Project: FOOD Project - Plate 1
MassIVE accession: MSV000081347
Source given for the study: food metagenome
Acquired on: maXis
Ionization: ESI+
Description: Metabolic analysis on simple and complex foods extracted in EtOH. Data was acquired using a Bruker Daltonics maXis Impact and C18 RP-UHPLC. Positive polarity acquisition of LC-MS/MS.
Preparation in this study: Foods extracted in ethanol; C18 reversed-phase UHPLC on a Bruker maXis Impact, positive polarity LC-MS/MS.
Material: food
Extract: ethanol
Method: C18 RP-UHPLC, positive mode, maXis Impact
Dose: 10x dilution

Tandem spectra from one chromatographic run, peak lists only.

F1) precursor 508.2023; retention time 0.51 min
120.0811 98
121.0850 12
131.0462 3
149.0634 9
166.0861 100
167.0905 16
168.0927 4
261.0240 10
279.0359 9
417.0483 4

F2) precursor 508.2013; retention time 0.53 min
120.0798 100
121.0832 19
149.0599 8
166.0867 100
167.0893 13
189.0051 6
219.0151 13
261.0253 12
279.0363 22
291.0429 5
309.0466 5
321.0489 9
417.0446 11

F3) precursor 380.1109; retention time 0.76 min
138.0626 6
149.0121 6
163.0593 5
181.0719 100
182.0769 8
203.0544 61
204.0592 6
221.0656 16
237.0279 7
255.0393 14
273.0498 50
274.0533 5

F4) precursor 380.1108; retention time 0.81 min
130.9994 4
138.0669 12
149.0133 5
163.0653 5
167.0202 4
181.0710 100
182.0757 13
203.0537 70
204.0558 4
219.0174 5
221.0643 14
237.0296 6
255.0424 25
273.0502 52
274.0554 6
329.0783 6
374.0927 6

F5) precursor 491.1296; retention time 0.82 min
131.0016 20
132.9848 20
135.0031 100
149.0111 24
167.0235 9
181.0720 38
237.0301 9
255.0404 37
273.0504 75
274.0566 8
277.0350 8
311.0688 16
312.0711 8
329.0752 51
330.0800 11
417.0928 58
418.0964 14
435.1033 11

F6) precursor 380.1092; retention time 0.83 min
110.0706 5
137.0821 5
138.0624 8
181.0721 100
182.0769 9
203.0529 78
221.0646 16
237.0296 13
255.0405 13
273.0498 55
274.0474 4
311.0667 5
329.0772 5

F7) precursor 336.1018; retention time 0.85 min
110.0731 4
131.0030 20
137.0811 4
138.0656 11
149.0124 12
167.0233 7
181.0718 100
182.0749 13
237.0285 8
255.0381 11
273.0529 28
311.0642 4
329.0783 9

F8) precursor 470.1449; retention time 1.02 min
138.0657 9
181.0712 100
182.0701 10
237.0276 6
255.0423 15
273.0504 24
279.0220 7
399.0821 8
417.0934 37
418.0961 9

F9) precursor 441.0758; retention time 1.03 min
80.9488 100
82.9462 28
130.9998 9
181.0742 20
203.0542 25
221.0633 5
223.0485 8
255.0401 10
261.0128 34
263.0114 12
273.0524 11
329.0758 9
417.0936 7

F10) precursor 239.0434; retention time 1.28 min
137.0813 7
138.0666 22
149.0118 8
163.0611 7
181.0719 100
182.0770 8
230.0452 5
237.0266 6

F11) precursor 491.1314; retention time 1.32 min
131.0008 24
132.9861 19
135.0034 100
149.0111 25
167.0221 25
181.0718 30
202.0235 5
219.0187 6
237.0265 9
255.0384 25
273.0510 68
274.0537 8
311.0673 18
315.0656 12
329.0758 53
330.0813 9
417.0954 41
418.0960 6

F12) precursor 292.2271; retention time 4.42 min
120.0789 12
163.1385 5
167.0254 4
246.2222 10
274.2151 75
275.2205 16
292.2274 100
